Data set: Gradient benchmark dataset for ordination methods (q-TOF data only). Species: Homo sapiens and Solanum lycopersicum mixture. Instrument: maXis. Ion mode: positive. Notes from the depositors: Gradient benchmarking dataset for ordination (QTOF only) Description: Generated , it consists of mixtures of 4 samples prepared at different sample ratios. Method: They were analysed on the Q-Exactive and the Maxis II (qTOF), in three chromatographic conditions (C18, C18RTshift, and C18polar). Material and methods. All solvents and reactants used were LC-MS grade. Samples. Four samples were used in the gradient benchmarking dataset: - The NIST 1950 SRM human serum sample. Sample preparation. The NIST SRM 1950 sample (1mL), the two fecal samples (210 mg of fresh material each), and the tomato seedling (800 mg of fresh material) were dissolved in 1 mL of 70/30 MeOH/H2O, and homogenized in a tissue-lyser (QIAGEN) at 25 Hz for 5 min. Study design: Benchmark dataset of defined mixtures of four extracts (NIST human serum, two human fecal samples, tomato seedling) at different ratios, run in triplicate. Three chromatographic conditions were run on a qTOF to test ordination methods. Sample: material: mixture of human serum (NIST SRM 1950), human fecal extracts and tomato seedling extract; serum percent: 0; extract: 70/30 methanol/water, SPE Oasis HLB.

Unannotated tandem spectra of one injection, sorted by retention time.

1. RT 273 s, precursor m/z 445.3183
#1 [165.1273, 27%]
#2 [173.0977, 24%]
#3 [227.1431, 25%]
#4 [265.1578, 29%]
#5 [301.1790, 29%]
#6 [311.2008, 25%]
#7 [391.2650, 25%]
#8 [409.2737, 51%]
#9 [427.2863, 100%]
#10 [428.2887, 36%]

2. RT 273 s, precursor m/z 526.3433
#1 [145.1009, 29%]
#2 [149.1325, 15%]
#3 [199.1496, 17%]
#4 [201.1649, 11%]
#5 [215.1810, 12%]
#6 [309.2587, 100%]
#7 [310.2628, 21%]
#8 [337.2543, 22%]
#9 [355.2654, 42%]
#10 [356.2693, 15%]

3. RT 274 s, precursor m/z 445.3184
#1 [165.1279, 30%]
#2 [173.0967, 35%]
#3 [185.1336, 25%]
#4 [227.1433, 37%]
#5 [265.1593, 33%]
#6 [301.1802, 28%]
#7 [331.2275, 28%]
#8 [409.2746, 50%]
#9 [427.2843, 100%]
#10 [428.2864, 28%]

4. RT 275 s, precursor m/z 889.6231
#1 [277.1881, 6%]
#2 [331.2304, 25%]
#3 [332.2301, 10%]
#4 [391.2552, 5%]
#5 [409.2727, 7%]
#6 [427.2869, 23%]
#7 [428.2882, 5%]
#8 [445.2971, 100%]
#9 [446.3033, 23%]
#10 [447.3160, 5%]

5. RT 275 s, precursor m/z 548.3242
#1 [134.0561, 24%]
#2 [197.1006, 17%]
#3 [422.1782, 18%]
#4 [530.2855, 100%]
#5 [531.3098, 30%]

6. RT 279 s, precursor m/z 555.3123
#1 [97.1004, 11%]
#2 [121.0996, 12%]
#3 [135.1169, 32%]
#4 [137.1308, 14%]
#5 [219.2099, 54%]
#6 [220.2137, 11%]
#7 [237.2214, 100%]
#8 [238.2249, 19%]
#9 [311.2598, 65%]
#10 [312.2649, 11%]

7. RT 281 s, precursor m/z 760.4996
#1 [82.0356, 35%]
#2 [89.0607, 34%]
#3 [184.0590, 39%]
#4 [187.0824, 29%]
#5 [270.9730, 27%]
#6 [292.1912, 100%]
#7 [744.3683, 28%]

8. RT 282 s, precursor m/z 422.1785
#1 [201.0835, 7%]
#2 [242.1112, 8%]
#3 [256.1238, 8%]
#4 [270.1419, 100%]
#5 [271.1458, 14%]
#6 [284.1563, 26%]
#7 [285.1588, 5%]
#8 [300.1176, 4%]
#9 [342.1624, 7%]
#10 [344.1790, 13%]

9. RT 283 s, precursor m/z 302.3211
#1 [106.0876, 76%]
#2 [109.0634, 28%]
#3 [240.2716, 29%]
#4 [258.2792, 65%]
#5 [284.3018, 100%]

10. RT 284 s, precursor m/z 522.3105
#1 [95.0866, 8%]
#2 [123.1147, 7%]
#3 [135.1174, 6%]
#4 [141.0661, 18%]
#5 [173.0230, 7%]
#6 [263.2324, 8%]
#7 [264.2692, 9%]
#8 [337.2749, 100%]
#9 [338.2780, 18%]
#10 [350.2749, 8%]

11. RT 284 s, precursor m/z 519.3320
#1 [97.1009, 5%]
#2 [133.1005, 5%]
#3 [141.0663, 17%]
#4 [174.0206, 6%]
#5 [184.0746, 11%]
#6 [252.2672, 7%]
#7 [263.2348, 8%]
#8 [264.2686, 23%]
#9 [337.2757, 100%]
#10 [517.3732, 6%]

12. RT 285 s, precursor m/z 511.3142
#1 [93.0686, 37%]
#2 [126.0212, 50%]
#3 [131.0854, 46%]
#4 [144.0809, 69%]
#5 [145.1018, 44%]
#6 [175.1470, 36%]
#7 [184.0739, 44%]
#8 [203.0526, 100%]
#9 [218.0813, 37%]
#10 [355.2693, 37%]

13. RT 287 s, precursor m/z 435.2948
#1 [137.0598, 20%]
#2 [295.1543, 35%]
#3 [321.1715, 14%]
#4 [333.2412, 100%]
#5 [357.2415, 49%]
#6 [358.2486, 16%]
#7 [375.2517, 46%]
#8 [377.2542, 18%]
#9 [431.2495, 14%]
#10 [432.2563, 13%]

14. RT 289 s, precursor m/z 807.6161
#1 [357.2794, 6%]
#2 [415.2826, 100%]
#3 [416.2867, 25%]
#4 [417.2885, 4%]
#5 [433.2928, 13%]
#6 [434.2974, 4%]

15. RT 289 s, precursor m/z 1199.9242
#1 [415.2825, 100%]
#2 [416.2856, 25%]
#3 [417.2897, 3%]
#4 [433.2931, 12%]
#5 [434.2957, 4%]
#6 [807.5739, 8%]
#7 [808.5762, 4%]

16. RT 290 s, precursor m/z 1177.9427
#1 [339.2674, 7%]
#2 [357.2793, 100%]
#3 [358.2839, 24%]
#4 [359.2828, 2%]
#5 [375.2894, 12%]
#6 [785.5949, 6%]
#7 [786.5923, 2%]

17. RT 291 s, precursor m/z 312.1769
#1 [131.0479, 12%]
#2 [141.0702, 68%]
#3 [142.0748, 11%]
#4 [169.0655, 100%]
#5 [170.0688, 16%]
#6 [197.0603, 35%]
#7 [198.0630, 6%]
#8 [199.0765, 16%]
#9 [227.0713, 34%]
#10 [228.0749, 9%]

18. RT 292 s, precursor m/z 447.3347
#1 [133.1006, 32%]
#2 [173.1329, 39%]
#3 [187.1486, 50%]
#4 [279.2116, 26%]
#5 [297.2220, 60%]
#6 [315.2321, 100%]
#7 [333.2442, 25%]
#8 [411.2915, 72%]
#9 [412.2942, 28%]
#10 [429.2998, 73%]

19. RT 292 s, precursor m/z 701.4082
#1 [278.1477, 6%]
#2 [347.0970, 8%]
#3 [359.1690, 11%]
#4 [359.6722, 6%]
#5 [365.1106, 20%]
#6 [377.2642, 8%]
#7 [421.1438, 7%]
#8 [539.3182, 100%]
#9 [540.3265, 29%]
#10 [541.3195, 8%]

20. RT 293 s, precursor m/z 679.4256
#1 [109.1005, 9%]
#2 [123.1164, 9%]
#3 [149.1316, 8%]
#4 [163.1490, 8%]
#5 [245.2271, 58%]
#6 [246.2311, 11%]
#7 [263.2379, 100%]
#8 [264.2405, 18%]
#9 [337.2745, 59%]
#10 [338.2768, 12%]

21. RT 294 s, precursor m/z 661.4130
#1 [85.0280, 14%]
#2 [95.0853, 14%]
#3 [97.0289, 12%]
#4 [127.0404, 16%]
#5 [145.0493, 17%]
#6 [183.0656, 15%]
#7 [245.2239, 11%]
#8 [263.2392, 31%]
#9 [337.2744, 100%]
#10 [338.2768, 28%]

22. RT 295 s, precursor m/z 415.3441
#1 [105.0703, 22%]
#2 [133.1017, 25%]
#3 [145.1022, 35%]
#4 [185.1342, 25%]
#5 [199.1484, 28%]
#6 [213.1663, 24%]
#7 [255.2079, 27%]
#8 [315.2306, 22%]
#9 [397.3132, 100%]
#10 [398.3086, 22%]

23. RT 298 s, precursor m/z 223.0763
#1 [105.0679, 13%]
#2 [169.0393, 30%]
#3 [171.0105, 17%]
#4 [188.9734, 16%]
#5 [191.0026, 83%]
#6 [196.9717, 23%]
#7 [198.9949, 17%]
#8 [207.0328, 99%]
#9 [209.0127, 100%]
#10 [211.0078, 18%]

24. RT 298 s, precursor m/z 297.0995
#1 [225.0434, 55%]
#2 [226.0455, 18%]
#3 [248.9879, 13%]
#4 [265.0190, 25%]
#5 [266.9994, 82%]
#6 [268.0006, 26%]
#7 [268.9940, 15%]
#8 [281.0514, 21%]
#9 [283.0310, 100%]
#10 [284.0290, 21%]

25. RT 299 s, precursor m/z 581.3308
#1 [95.0858, 10%]
#2 [109.1003, 14%]
#3 [149.1321, 10%]
#4 [161.1320, 11%]
#5 [163.1488, 12%]
#6 [175.1480, 15%]
#7 [245.2271, 63%]
#8 [263.2375, 100%]
#9 [264.2429, 16%]
#10 [337.2746, 37%]

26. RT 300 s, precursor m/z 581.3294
#1 [95.0842, 15%]
#2 [109.1004, 19%]
#3 [161.1334, 12%]
#4 [163.1487, 11%]
#5 [175.1488, 12%]
#6 [245.2271, 68%]
#7 [246.2306, 12%]
#8 [263.2369, 100%]
#9 [264.2417, 18%]
#10 [337.2748, 39%]

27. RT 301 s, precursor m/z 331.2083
#1 [173.0593, 20%]
#2 [191.1073, 28%]
#3 [197.0969, 27%]
#4 [215.1069, 100%]
#5 [216.1111, 14%]
#6 [225.1283, 30%]
#7 [229.1231, 16%]
#8 [243.1389, 23%]
#9 [267.1760, 28%]
#10 [285.1852, 47%]

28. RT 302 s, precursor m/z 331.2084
#1 [173.0601, 20%]
#2 [191.1071, 30%]
#3 [197.0965, 28%]
#4 [215.1073, 100%]
#5 [216.1101, 17%]
#6 [225.1271, 29%]
#7 [229.1232, 19%]
#8 [243.1382, 27%]
#9 [267.1753, 33%]
#10 [285.1855, 48%]

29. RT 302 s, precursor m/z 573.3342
#1 [98.9853, 4%]
#2 [155.0104, 14%]
#3 [173.0205, 3%]
#4 [239.2384, 4%]
#5 [261.0373, 3%]
#6 [313.2743, 100%]
#7 [314.2787, 21%]
#8 [335.0751, 2%]

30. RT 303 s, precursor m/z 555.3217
#1 [95.0835, 10%]
#2 [98.9830, 24%]
#3 [109.0276, 8%]
#4 [109.0960, 4%]
#5 [155.0106, 100%]
#6 [156.0145, 8%]
#7 [239.2400, 8%]
#8 [243.0307, 4%]
#9 [313.2749, 36%]
#10 [314.2789, 8%]

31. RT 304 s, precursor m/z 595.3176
#1 [176.9944, 30%]
#2 [203.0536, 18%]
#3 [265.0081, 51%]
#4 [283.0196, 85%]
#5 [313.2757, 100%]
#6 [314.2780, 24%]
#7 [357.0591, 16%]
#8 [415.2222, 54%]
#9 [416.2306, 14%]
#10 [433.2298, 36%]

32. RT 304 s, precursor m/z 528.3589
#1 [201.1632, 14%]
#2 [211.1490, 12%]
#3 [215.1804, 25%]
#4 [229.1589, 19%]
#5 [236.0916, 35%]
#6 [321.2573, 26%]
#7 [339.2697, 52%]
#8 [340.2722, 14%]
#9 [492.3111, 100%]
#10 [493.3151, 36%]

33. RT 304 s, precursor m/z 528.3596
#1 [161.1318, 14%]
#2 [201.1636, 15%]
#3 [215.1796, 23%]
#4 [229.1593, 15%]
#5 [236.0925, 43%]
#6 [321.2571, 24%]
#7 [339.2693, 55%]
#8 [340.2721, 14%]
#9 [492.3118, 100%]
#10 [493.3161, 34%]

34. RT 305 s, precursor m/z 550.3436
#1 [215.1784, 6%]
#2 [397.2763, 5%]
#3 [492.3132, 11%]
#4 [493.3110, 8%]
#5 [514.2969, 5%]
#6 [530.2733, 5%]
#7 [532.3061, 100%]
#8 [533.3069, 39%]
#9 [534.3099, 9%]
#10 [548.2709, 8%]

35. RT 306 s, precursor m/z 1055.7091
#1 [321.2570, 3%]
#2 [339.2665, 12%]
#3 [340.2729, 2%]
#4 [492.3108, 100%]
#5 [493.3129, 30%]
#6 [494.3216, 7%]
#7 [510.3228, 29%]
#8 [511.3217, 9%]
#9 [528.3337, 19%]
#10 [529.3367, 10%]

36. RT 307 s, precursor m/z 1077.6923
#1 [492.3061, 3%]
#2 [494.3205, 3%]
#3 [548.3011, 8%]
#4 [549.3021, 3%]
#5 [550.3151, 100%]
#6 [551.2368, 3%]
#7 [551.3187, 30%]
#8 [552.3267, 14%]
#9 [572.3036, 2%]
#10 [622.0339, 3%]

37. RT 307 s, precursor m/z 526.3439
#1 [149.1325, 27%]
#2 [161.1317, 26%]
#3 [201.1645, 27%]
#4 [215.1811, 37%]
#5 [229.1588, 24%]
#6 [236.0921, 62%]
#7 [321.2589, 42%]
#8 [337.2517, 47%]
#9 [339.2677, 63%]
#10 [492.3080, 100%]

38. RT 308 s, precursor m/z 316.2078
#1 [95.0865, 10%]
#2 [107.0902, 8%]
#3 [109.1025, 7%]
#4 [112.0744, 11%]
#5 [135.0437, 100%]
#6 [159.0793, 9%]
#7 [168.1365, 13%]
#8 [183.0774, 7%]
#9 [188.0798, 7%]
#10 [225.0386, 17%]

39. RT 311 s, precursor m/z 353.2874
#1 [93.0700, 64%]
#2 [95.0854, 57%]
#3 [107.0849, 59%]
#4 [109.1014, 70%]
#5 [121.1006, 66%]
#6 [131.0856, 79%]
#7 [135.1162, 68%]
#8 [145.1010, 54%]
#9 [173.1318, 51%]
#10 [261.2217, 100%]

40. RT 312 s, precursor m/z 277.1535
#1 [79.0537, 18%]
#2 [98.9751, 18%]
#3 [116.9866, 12%]
#4 [131.0010, 86%]
#5 [146.9965, 14%]
#6 [149.0116, 100%]
#7 [167.0230, 79%]
#8 [170.9950, 12%]
#9 [177.0073, 18%]
#10 [191.0226, 19%]

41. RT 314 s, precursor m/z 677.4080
#1 [259.0783, 7%]
#2 [347.0924, 11%]
#3 [347.1729, 13%]
#4 [348.1756, 5%]
#5 [365.1090, 12%]
#6 [421.1290, 8%]
#7 [515.3186, 100%]
#8 [516.3235, 25%]
#9 [517.3187, 7%]

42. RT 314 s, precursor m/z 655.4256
#1 [95.0854, 4%]
#2 [109.1006, 5%]
#3 [145.0502, 4%]
#4 [221.2271, 4%]
#5 [239.2377, 64%]
#6 [240.2402, 13%]
#7 [257.2493, 10%]
#8 [313.2747, 100%]
#9 [314.2784, 23%]
#10 [331.2846, 9%]

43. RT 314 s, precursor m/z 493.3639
#1 [99.0800, 10%]
#2 [155.0103, 13%]
#3 [165.0900, 8%]
#4 [178.0509, 20%]
#5 [179.0722, 10%]
#6 [184.0706, 15%]
#7 [239.2376, 38%]
#8 [240.2387, 15%]
#9 [313.2734, 100%]
#10 [314.2710, 22%]

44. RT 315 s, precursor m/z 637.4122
#1 [127.0380, 20%]
#2 [134.0594, 14%]
#3 [239.2401, 23%]
#4 [282.9840, 19%]
#5 [300.9915, 21%]
#6 [313.2741, 100%]
#7 [314.2798, 11%]
#8 [595.2457, 59%]
#9 [596.2471, 28%]
#10 [597.2451, 10%]

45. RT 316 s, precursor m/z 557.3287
#1 [95.0855, 9%]
#2 [109.1013, 9%]
#3 [123.1165, 5%]
#4 [191.0023, 4%]
#5 [221.2275, 6%]
#6 [239.2373, 59%]
#7 [240.2421, 9%]
#8 [257.2484, 16%]
#9 [313.2744, 100%]
#10 [314.2776, 20%]

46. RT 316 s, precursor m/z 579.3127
#1 [149.0204, 4%]
#2 [212.9823, 3%]
#3 [230.9938, 14%]
#4 [249.0062, 14%]
#5 [341.0536, 10%]
#6 [353.2676, 100%]
#7 [354.2685, 22%]
#8 [395.2758, 5%]
#9 [396.2773, 2%]
#10 [445.2906, 2%]

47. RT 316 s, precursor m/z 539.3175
#1 [109.0278, 43%]
#2 [111.0444, 28%]
#3 [127.0371, 29%]
#4 [132.9940, 34%]
#5 [172.9895, 17%]
#6 [191.0013, 74%]
#7 [209.0107, 18%]
#8 [239.2385, 100%]
#9 [313.2757, 51%]
#10 [537.3166, 15%]

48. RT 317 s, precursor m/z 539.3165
#1 [95.0851, 29%]
#2 [109.0283, 63%]
#3 [111.0445, 100%]
#4 [127.0393, 95%]
#5 [132.9945, 59%]
#6 [151.0067, 41%]
#7 [172.9930, 27%]
#8 [191.0019, 61%]
#9 [239.2372, 86%]
#10 [313.2720, 86%]

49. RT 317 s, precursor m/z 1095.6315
#1 [191.0013, 6%]
#2 [209.0124, 4%]
#3 [239.2380, 25%]
#4 [240.2415, 5%]
#5 [257.2508, 2%]
#6 [313.2744, 10%]
#7 [314.2782, 2%]
#8 [539.2907, 100%]
#9 [540.2930, 26%]
#10 [541.2916, 7%]

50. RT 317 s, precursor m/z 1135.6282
#1 [230.9959, 4%]
#2 [249.0051, 3%]
#3 [341.0536, 3%]
#4 [353.2659, 81%]
#5 [354.2702, 15%]
#6 [561.2755, 4%]
#7 [579.2814, 100%]
#8 [580.2842, 29%]
#9 [581.2792, 8%]

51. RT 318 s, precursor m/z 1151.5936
#1 [577.2375, 2%]
#2 [595.2449, 100%]
#3 [596.2497, 24%]
#4 [597.2443, 10%]
#5 [598.2474, 3%]
#6 [613.2597, 17%]
#7 [614.2570, 6%]
#8 [925.5193, 3%]

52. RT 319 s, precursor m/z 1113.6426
#1 [221.2230, 3%]
#2 [239.2376, 49%]
#3 [240.2412, 10%]
#4 [257.2475, 8%]
#5 [313.2741, 100%]
#6 [314.2774, 16%]
#7 [315.2820, 2%]
#8 [331.2834, 45%]
#9 [332.2875, 7%]
#10 [539.2905, 10%]

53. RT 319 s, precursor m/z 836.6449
#1 [109.1034, 16%]
#2 [114.0924, 23%]
#3 [145.1027, 18%]
#4 [157.1115, 16%]
#5 [173.1314, 22%]
#6 [253.1979, 100%]
#7 [254.1958, 33%]
#8 [582.8630, 18%]
#9 [595.2330, 17%]
#10 [818.5897, 42%]

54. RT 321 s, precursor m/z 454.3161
#1 [98.9850, 6%]
#2 [109.1029, 6%]
#3 [135.0792, 8%]
#4 [155.0111, 27%]
#5 [201.1726, 8%]
#6 [239.2352, 5%]
#7 [257.2467, 14%]
#8 [282.2822, 8%]
#9 [313.2740, 100%]
#10 [314.2812, 28%]

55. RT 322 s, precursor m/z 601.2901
#1 [98.9836, 6%]
#2 [121.1015, 8%]
#3 [155.0129, 13%]
#4 [173.0216, 5%]
#5 [243.0344, 5%]
#6 [270.9869, 14%]
#7 [335.1914, 6%]
#8 [339.2914, 100%]
#9 [340.2945, 23%]
#10 [345.0246, 7%]

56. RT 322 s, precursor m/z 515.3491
#1 [95.0849, 15%]
#2 [107.0846, 21%]
#3 [121.1005, 20%]
#4 [135.1167, 22%]
#5 [149.1333, 23%]
#6 [163.1489, 15%]
#7 [173.1317, 18%]
#8 [243.2126, 26%]
#9 [261.2214, 100%]
#10 [262.2286, 19%]

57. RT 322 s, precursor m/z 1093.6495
#1 [190.9992, 4%]
#2 [209.0146, 2%]
#3 [239.2377, 20%]
#4 [257.2513, 2%]
#5 [313.2747, 8%]
#6 [537.3043, 100%]
#7 [538.3068, 25%]
#8 [539.2884, 70%]
#9 [540.2915, 14%]
#10 [541.2899, 3%]

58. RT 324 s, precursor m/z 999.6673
#1 [187.1486, 46%]
#2 [191.1435, 28%]
#3 [191.1810, 32%]
#4 [201.1638, 54%]
#5 [203.1779, 29%]
#6 [235.1352, 56%]
#7 [391.2993, 36%]
#8 [435.2882, 29%]
#9 [437.3059, 100%]
#10 [438.3084, 31%]

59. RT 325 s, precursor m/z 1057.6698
#1 [104.1015, 36%]
#2 [184.0705, 72%]
#3 [341.2298, 76%]
#4 [423.2865, 30%]
#5 [501.3539, 35%]
#6 [541.2859, 42%]
#7 [541.3240, 46%]
#8 [595.2474, 60%]
#9 [601.2573, 100%]
#10 [1055.4661, 56%]

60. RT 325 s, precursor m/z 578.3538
#1 [207.0674, 4%]
#2 [230.9984, 11%]
#3 [249.0053, 12%]
#4 [304.9873, 4%]
#5 [313.2740, 5%]
#6 [341.0498, 8%]
#7 [353.2658, 100%]
#8 [354.2721, 23%]
#9 [355.2764, 3%]
#10 [445.2960, 4%]

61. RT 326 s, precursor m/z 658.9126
#1 [127.0393, 21%]
#2 [161.1328, 75%]
#3 [255.2102, 44%]
#4 [416.3523, 100%]
#5 [417.3580, 40%]
#6 [479.1407, 23%]
#7 [587.3083, 36%]
#8 [601.2550, 23%]
#9 [649.8780, 56%]
#10 [650.3763, 48%]

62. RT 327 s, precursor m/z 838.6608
#1 [114.0913, 14%]
#2 [159.1172, 10%]
#3 [161.1330, 26%]
#4 [173.1329, 8%]
#5 [255.2116, 100%]
#6 [256.2139, 14%]
#7 [261.2215, 16%]
#8 [695.4827, 10%]
#9 [820.6091, 27%]
#10 [821.6073, 15%]

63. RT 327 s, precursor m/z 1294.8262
#1 [255.2108, 67%]
#2 [256.2165, 22%]
#3 [273.2236, 35%]
#4 [398.3438, 64%]
#5 [405.2637, 30%]
#6 [416.3505, 100%]
#7 [417.3553, 42%]
#8 [423.2756, 44%]
#9 [838.6102, 42%]
#10 [839.6230, 19%]

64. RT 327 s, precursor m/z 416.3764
#1 [114.0873, 15%]
#2 [145.1007, 13%]
#3 [159.1191, 21%]
#4 [161.1321, 100%]
#5 [173.1330, 14%]
#6 [255.2116, 66%]
#7 [273.2221, 64%]
#8 [274.2253, 17%]
#9 [398.3400, 59%]
#10 [399.3449, 23%]

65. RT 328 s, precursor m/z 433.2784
#1 [122.0749, 29%]
#2 [145.1018, 33%]
#3 [165.0910, 71%]
#4 [195.0180, 27%]
#5 [255.2250, 27%]
#6 [331.2276, 60%]
#7 [332.2373, 26%]
#8 [373.2381, 100%]
#9 [377.2953, 27%]
#10 [415.2456, 28%]

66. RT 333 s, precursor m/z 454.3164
#1 [95.0858, 3%]
#2 [98.9832, 3%]
#3 [155.0111, 5%]
#4 [239.2386, 3%]
#5 [282.2788, 18%]
#6 [283.2807, 3%]
#7 [313.2739, 100%]
#8 [314.2778, 21%]
#9 [315.2764, 2%]

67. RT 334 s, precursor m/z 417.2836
#1 [161.1045, 44%]
#2 [213.0453, 40%]
#3 [255.2078, 40%]
#4 [315.2303, 100%]
#5 [316.2334, 52%]
#6 [321.1479, 33%]
#7 [331.2189, 36%]
#8 [339.2263, 66%]
#9 [349.1770, 35%]
#10 [358.2505, 41%]

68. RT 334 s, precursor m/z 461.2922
#1 [93.0678, 11%]
#2 [95.0862, 14%]
#3 [98.9831, 19%]
#4 [107.0872, 12%]
#5 [127.0142, 13%]
#6 [133.0998, 12%]
#7 [135.1194, 11%]
#8 [183.0435, 11%]
#9 [335.2578, 100%]
#10 [336.2643, 14%]

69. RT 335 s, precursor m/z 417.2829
#1 [161.1007, 15%]
#2 [161.1333, 16%]
#3 [213.9570, 13%]
#4 [271.9800, 17%]
#5 [281.1287, 16%]
#6 [315.2274, 100%]
#7 [316.2371, 16%]
#8 [349.1669, 26%]
#9 [399.2513, 14%]
#10 [399.3477, 13%]

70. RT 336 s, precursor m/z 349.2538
#1 [91.0535, 40%]
#2 [98.9766, 100%]
#3 [102.9633, 49%]
#4 [116.9858, 54%]
#5 [134.9948, 64%]
#6 [175.0332, 37%]
#7 [283.1571, 37%]
#8 [306.1936, 42%]
#9 [308.1592, 50%]
#10 [324.2022, 52%]

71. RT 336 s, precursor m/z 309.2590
#1 [79.0532, 27%]
#2 [81.0683, 24%]
#3 [91.0543, 60%]
#4 [93.0697, 52%]
#5 [95.0845, 100%]
#6 [105.0702, 55%]
#7 [107.0852, 68%]
#8 [109.1008, 58%]
#9 [119.0852, 24%]
#10 [121.1031, 22%]

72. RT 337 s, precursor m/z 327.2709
#1 [79.0532, 20%]
#2 [81.0683, 35%]
#3 [91.0540, 61%]
#4 [93.0685, 58%]
#5 [95.0853, 100%]
#6 [105.0688, 24%]
#7 [107.0846, 56%]
#8 [109.1003, 62%]
#9 [121.1014, 51%]
#10 [267.1613, 44%]

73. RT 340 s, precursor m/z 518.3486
#1 [86.0958, 4%]
#2 [104.1060, 42%]
#3 [146.9822, 28%]
#4 [184.0724, 8%]
#5 [313.2751, 33%]
#6 [314.2805, 8%]
#7 [415.2200, 5%]
#8 [459.2474, 100%]
#9 [460.2505, 25%]
#10 [478.3316, 5%]

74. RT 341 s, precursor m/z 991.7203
#1 [104.1063, 18%]
#2 [184.0742, 30%]
#3 [459.2648, 4%]
#4 [478.3322, 9%]
#5 [496.3412, 100%]
#6 [497.3402, 21%]
#7 [507.2660, 14%]
#8 [508.2623, 4%]
#9 [518.3250, 9%]
#10 [519.3188, 4%]

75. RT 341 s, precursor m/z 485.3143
#1 [95.0844, 3%]
#2 [98.9834, 10%]
#3 [109.0993, 3%]
#4 [155.0110, 14%]
#5 [173.0231, 6%]
#6 [239.2337, 3%]
#7 [257.2493, 5%]
#8 [313.2733, 100%]
#9 [314.2779, 24%]
#10 [419.1778, 2%]

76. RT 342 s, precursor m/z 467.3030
#1 [98.9845, 7%]
#2 [149.0973, 100%]
#3 [150.0993, 17%]
#4 [155.0105, 39%]
#5 [175.1131, 24%]
#6 [189.1266, 100%]
#7 [190.1313, 19%]
#8 [203.1436, 16%]
#9 [313.2744, 39%]
#10 [314.2753, 9%]

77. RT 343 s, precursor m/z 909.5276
#1 [184.0790, 12%]
#2 [286.1744, 20%]
#3 [324.1214, 16%]
#4 [335.2655, 19%]
#5 [519.2946, 17%]
#6 [631.2559, 22%]
#7 [632.2701, 19%]
#8 [681.3543, 100%]
#9 [682.3458, 31%]
#10 [747.4202, 30%]

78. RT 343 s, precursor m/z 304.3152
#1 [91.0531, 58%]
#2 [105.0667, 5%]
#3 [119.0836, 5%]
#4 [159.0772, 5%]
#5 [172.9537, 5%]
#6 [190.9633, 5%]
#7 [210.9727, 5%]
#8 [212.2391, 100%]
#9 [213.2370, 11%]
#10 [254.8867, 5%]

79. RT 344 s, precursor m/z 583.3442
#1 [149.1312, 11%]
#2 [163.1496, 10%]
#3 [177.1646, 12%]
#4 [247.2435, 45%]
#5 [248.2447, 10%]
#6 [265.2534, 100%]
#7 [266.2582, 37%]
#8 [339.2877, 51%]
#9 [340.2868, 15%]
#10 [558.0140, 13%]

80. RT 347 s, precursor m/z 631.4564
#1 [187.1436, 3%]
#2 [317.1808, 22%]
#3 [318.1834, 6%]
#4 [335.1895, 100%]
#5 [336.1956, 15%]
#6 [337.1839, 4%]
#7 [343.2298, 4%]
#8 [353.2007, 84%]
#9 [354.2033, 26%]
#10 [355.2196, 3%]

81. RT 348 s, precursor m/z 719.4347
#1 [93.0723, 12%]
#2 [135.1136, 12%]
#3 [184.0752, 11%]
#4 [251.1234, 12%]
#5 [307.2250, 12%]
#6 [343.2397, 14%]
#7 [421.2209, 12%]
#8 [469.2137, 34%]
#9 [491.2630, 100%]
#10 [492.2544, 22%]

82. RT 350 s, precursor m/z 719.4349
#1 [121.0998, 6%]
#2 [243.0841, 7%]
#3 [251.1277, 7%]
#4 [285.0992, 7%]
#5 [307.2279, 11%]
#6 [469.2043, 43%]
#7 [469.2761, 6%]
#8 [470.2062, 10%]
#9 [491.2617, 100%]
#10 [492.2648, 31%]

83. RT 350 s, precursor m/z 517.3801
#1 [95.0835, 25%]
#2 [109.1027, 22%]
#3 [193.1213, 32%]
#4 [211.1367, 25%]
#5 [263.2388, 30%]
#6 [264.2380, 23%]
#7 [285.1020, 53%]
#8 [307.2263, 22%]
#9 [497.3261, 56%]
#10 [515.3350, 100%]

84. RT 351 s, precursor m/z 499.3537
#1 [95.0833, 14%]
#2 [109.0998, 27%]
#3 [127.0379, 16%]
#4 [133.0997, 15%]
#5 [135.1168, 15%]
#6 [163.1477, 17%]
#7 [184.0735, 43%]
#8 [263.2364, 23%]
#9 [337.2741, 100%]
#10 [338.2791, 24%]

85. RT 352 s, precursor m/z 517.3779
#1 [95.0836, 21%]
#2 [109.1020, 48%]
#3 [121.1019, 21%]
#4 [135.1165, 21%]
#5 [149.1311, 26%]
#6 [161.1318, 22%]
#7 [175.1476, 22%]
#8 [245.2263, 61%]
#9 [263.2374, 100%]
#10 [337.2731, 76%]

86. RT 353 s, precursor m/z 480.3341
#1 [123.1134, 6%]
#2 [155.0107, 8%]
#3 [165.0894, 82%]
#4 [166.0942, 19%]
#5 [205.1166, 7%]
#6 [265.2546, 8%]
#7 [267.0960, 7%]
#8 [308.2976, 22%]
#9 [339.2903, 100%]
#10 [340.2945, 20%]

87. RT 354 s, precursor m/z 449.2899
#1 [95.0847, 17%]
#2 [107.0866, 7%]
#3 [109.1018, 8%]
#4 [112.9995, 34%]
#5 [121.1013, 10%]
#6 [123.1169, 8%]
#7 [169.0239, 20%]
#8 [263.2390, 7%]
#9 [337.2743, 100%]
#10 [338.2772, 25%]

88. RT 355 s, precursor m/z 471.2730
#1 [85.0285, 7%]
#2 [93.0711, 7%]
#3 [109.1017, 10%]
#4 [134.9818, 35%]
#5 [178.0503, 57%]
#6 [196.0598, 100%]
#7 [197.0631, 13%]
#8 [209.0211, 10%]
#9 [337.2737, 49%]
#10 [338.2742, 18%]

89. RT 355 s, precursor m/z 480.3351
#1 [93.0700, 4%]
#2 [95.0843, 4%]
#3 [109.1014, 5%]
#4 [135.1147, 3%]
#5 [165.0911, 23%]
#6 [265.2495, 5%]
#7 [308.2933, 22%]
#8 [309.2973, 4%]
#9 [339.2896, 100%]
#10 [340.2929, 28%]

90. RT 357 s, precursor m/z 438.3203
#1 [98.9835, 3%]
#2 [109.0730, 3%]
#3 [123.0819, 3%]
#4 [159.1222, 4%]
#5 [266.2858, 100%]
#6 [267.2900, 25%]
#7 [284.2977, 13%]
#8 [285.3037, 4%]
#9 [311.2544, 7%]
#10 [381.3127, 4%]

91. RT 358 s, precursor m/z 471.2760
#1 [98.9844, 24%]
#2 [134.9810, 26%]
#3 [155.0107, 100%]
#4 [156.0163, 8%]
#5 [175.1513, 7%]
#6 [178.0512, 8%]
#7 [196.0620, 12%]
#8 [209.0182, 8%]
#9 [337.2711, 49%]
#10 [338.2785, 17%]

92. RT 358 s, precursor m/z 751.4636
#1 [171.1166, 19%]
#2 [184.0788, 20%]
#3 [189.1137, 13%]
#4 [267.1586, 13%]
#5 [283.1525, 40%]
#6 [420.2802, 16%]
#7 [427.2740, 13%]
#8 [491.2597, 100%]
#9 [501.2285, 56%]
#10 [502.2388, 16%]

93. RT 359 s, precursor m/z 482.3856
#1 [86.0978, 7%]
#2 [98.9847, 6%]
#3 [104.1063, 74%]
#4 [125.0005, 20%]
#5 [149.0014, 8%]
#6 [165.0902, 8%]
#7 [184.0725, 100%]
#8 [185.0776, 5%]
#9 [240.1027, 4%]
#10 [339.2811, 5%]

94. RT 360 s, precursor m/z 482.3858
#1 [86.0953, 6%]
#2 [104.1066, 64%]
#3 [124.9994, 20%]
#4 [144.0806, 6%]
#5 [149.0979, 3%]
#6 [165.0927, 6%]
#7 [181.0290, 4%]
#8 [184.0459, 4%]
#9 [184.0733, 100%]
#10 [185.0770, 10%]

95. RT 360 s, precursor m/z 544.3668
#1 [86.0957, 3%]
#2 [104.1067, 29%]
#3 [146.9818, 22%]
#4 [184.0728, 3%]
#5 [339.2903, 18%]
#6 [340.2936, 6%]
#7 [485.2642, 100%]
#8 [486.2683, 26%]
#9 [487.2726, 4%]
#10 [504.3409, 3%]

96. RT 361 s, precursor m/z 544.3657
#1 [104.1066, 33%]
#2 [146.9820, 21%]
#3 [184.0723, 4%]
#4 [339.2907, 21%]
#5 [340.2950, 5%]
#6 [441.2399, 3%]
#7 [485.2642, 100%]
#8 [486.2662, 26%]
#9 [487.2728, 3%]
#10 [504.3491, 3%]

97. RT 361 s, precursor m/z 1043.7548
#1 [104.1071, 12%]
#2 [184.0742, 31%]
#3 [504.3445, 5%]
#4 [522.3561, 100%]
#5 [523.3600, 24%]
#6 [524.3578, 5%]
#7 [544.3373, 3%]

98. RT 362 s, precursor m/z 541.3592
#1 [104.1063, 45%]
#2 [144.0806, 27%]
#3 [146.9813, 20%]
#4 [184.0743, 12%]
#5 [339.2220, 7%]
#6 [339.2936, 18%]
#7 [475.2151, 6%]
#8 [485.2650, 100%]
#9 [504.3473, 11%]
#10 [539.3226, 8%]

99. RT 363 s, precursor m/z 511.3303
#1 [95.0865, 4%]
#2 [109.0975, 4%]
#3 [135.1146, 4%]
#4 [149.1339, 5%]
#5 [155.0087, 13%]
#6 [173.0197, 8%]
#7 [184.0725, 7%]
#8 [265.2526, 4%]
#9 [339.2900, 100%]
#10 [340.2911, 21%]

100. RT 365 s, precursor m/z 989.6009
#1 [308.1269, 8%]
#2 [335.2618, 24%]
#3 [419.2758, 33%]
#4 [420.2813, 13%]
#5 [522.3557, 8%]
#6 [529.3859, 11%]
#7 [539.3224, 13%]
#8 [593.1950, 9%]
#9 [593.2579, 100%]
#10 [594.2680, 31%]

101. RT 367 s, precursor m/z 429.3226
#1 [147.1178, 24%]
#2 [181.1219, 31%]
#3 [185.1341, 24%]
#4 [229.1592, 29%]
#5 [267.1733, 31%]
#6 [285.1873, 25%]
#7 [315.2317, 28%]
#8 [393.2810, 54%]
#9 [411.2908, 100%]
#10 [412.2904, 25%]

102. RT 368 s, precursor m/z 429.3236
#1 [165.1269, 26%]
#2 [185.1325, 27%]
#3 [229.1597, 36%]
#4 [267.1755, 49%]
#5 [285.1834, 31%]
#6 [297.2222, 26%]
#7 [315.2316, 37%]
#8 [393.2784, 40%]
#9 [411.2904, 100%]
#10 [412.2920, 34%]

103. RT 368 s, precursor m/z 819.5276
#1 [335.2711, 16%]
#2 [351.2145, 36%]
#3 [429.2968, 20%]
#4 [491.2627, 100%]
#5 [492.2840, 16%]
#6 [493.2406, 18%]
#7 [537.2547, 19%]
#8 [569.2883, 38%]
#9 [722.1524, 17%]
#10 [817.4785, 90%]

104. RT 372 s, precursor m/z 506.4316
#1 [104.1067, 100%]
#2 [132.1012, 28%]
#3 [184.0622, 8%]
#4 [253.1065, 6%]
#5 [339.2118, 6%]
#6 [396.2213, 6%]
#7 [473.1712, 6%]
#8 [503.3645, 9%]

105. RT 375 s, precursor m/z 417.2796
#1 [95.0867, 35%]
#2 [133.1017, 32%]
#3 [165.0894, 42%]
#4 [313.2119, 50%]
#5 [319.2005, 48%]
#6 [337.2038, 69%]
#7 [357.2386, 100%]
#8 [367.1843, 49%]
#9 [414.3273, 33%]
#10 [415.2445, 85%]

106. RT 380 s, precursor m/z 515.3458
#1 [136.0387, 24%]
#2 [144.0813, 100%]
#3 [149.1320, 29%]
#4 [161.1332, 33%]
#5 [177.1322, 27%]
#6 [203.0514, 25%]
#7 [236.0973, 26%]
#8 [342.2816, 24%]
#9 [355.3091, 26%]
#10 [512.3348, 32%]

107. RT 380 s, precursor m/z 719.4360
#1 [119.0839, 10%]
#2 [165.0902, 8%]
#3 [259.2000, 9%]
#4 [281.1753, 13%]
#5 [441.1752, 100%]
#6 [442.1713, 13%]
#7 [491.2593, 13%]
#8 [519.2986, 36%]
#9 [520.3126, 14%]
#10 [717.3752, 31%]

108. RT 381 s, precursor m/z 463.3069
#1 [95.0842, 11%]
#2 [98.9836, 15%]
#3 [109.1006, 7%]
#4 [127.0144, 11%]
#5 [133.1007, 7%]
#6 [155.0092, 16%]
#7 [183.0431, 9%]
#8 [263.2336, 6%]
#9 [337.2739, 100%]
#10 [338.2782, 21%]

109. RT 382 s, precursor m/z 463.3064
#1 [95.0836, 7%]
#2 [98.9837, 17%]
#3 [109.1001, 8%]
#4 [127.0150, 11%]
#5 [147.1176, 6%]
#6 [155.0107, 16%]
#7 [183.0412, 15%]
#8 [263.2398, 7%]
#9 [337.2739, 100%]
#10 [338.2776, 19%]

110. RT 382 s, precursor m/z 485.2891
#1 [95.0847, 10%]
#2 [107.0845, 7%]
#3 [109.0999, 7%]
#4 [147.1155, 8%]
#5 [148.9975, 100%]
#6 [223.0358, 9%]
#7 [293.1794, 10%]
#8 [337.2735, 83%]
#9 [338.2799, 18%]
#10 [359.2558, 7%]

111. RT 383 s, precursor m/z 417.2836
#1 [121.0993, 16%]
#2 [137.0620, 18%]
#3 [149.1323, 16%]
#4 [161.1326, 28%]
#5 [163.1472, 18%]
#6 [213.1632, 14%]
#7 [315.2311, 100%]
#8 [339.2266, 50%]
#9 [357.2404, 43%]
#10 [370.3090, 69%]

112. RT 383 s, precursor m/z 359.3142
#1 [95.0856, 46%]
#2 [107.0841, 60%]
#3 [109.1005, 78%]
#4 [119.0856, 42%]
#5 [121.0999, 57%]
#6 [133.1010, 55%]
#7 [135.1160, 100%]
#8 [147.1166, 35%]
#9 [149.1324, 93%]
#10 [177.1293, 36%]

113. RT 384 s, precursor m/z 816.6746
#1 [161.1319, 35%]
#2 [229.1502, 17%]
#3 [239.2394, 44%]
#4 [255.2114, 100%]
#5 [256.2155, 21%]
#6 [501.2301, 25%]
#7 [507.2413, 24%]
#8 [674.5017, 15%]
#9 [798.6261, 24%]
#10 [799.6096, 15%]

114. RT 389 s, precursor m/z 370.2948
#1 [93.0687, 9%]
#2 [103.0545, 8%]
#3 [121.0639, 100%]
#4 [123.0417, 5%]
#5 [138.0942, 5%]
#6 [149.0963, 5%]
#7 [271.9350, 5%]

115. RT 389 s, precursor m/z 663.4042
#1 [161.1318, 14%]
#2 [175.1096, 16%]
#3 [179.0878, 14%]
#4 [195.0964, 30%]
#5 [207.1013, 17%]
#6 [229.1525, 26%]
#7 [413.1842, 39%]
#8 [491.2635, 100%]
#9 [492.2723, 15%]
#10 [622.0287, 36%]

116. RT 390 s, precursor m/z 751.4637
#1 [165.0923, 19%]
#2 [255.1199, 22%]
#3 [293.2134, 20%]
#4 [335.2561, 21%]
#5 [361.2386, 20%]
#6 [384.1864, 16%]
#7 [473.1996, 100%]
#8 [474.2075, 17%]
#9 [475.2095, 17%]
#10 [519.2928, 64%]

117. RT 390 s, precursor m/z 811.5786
#1 [137.0951, 8%]
#2 [207.0653, 6%]
#3 [415.2144, 7%]
#4 [417.2624, 100%]
#5 [418.2640, 26%]
#6 [419.2672, 15%]
#7 [437.1939, 6%]
#8 [508.2507, 6%]
#9 [809.3181, 6%]
#10 [809.4482, 57%]

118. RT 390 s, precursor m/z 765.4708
#1 [93.0733, 11%]
#2 [297.1695, 25%]
#3 [371.1657, 13%]
#4 [491.2609, 100%]
#5 [505.3886, 12%]
#6 [515.2388, 13%]
#7 [516.2477, 11%]
#8 [663.3618, 68%]
#9 [664.3668, 21%]
#10 [763.4178, 35%]
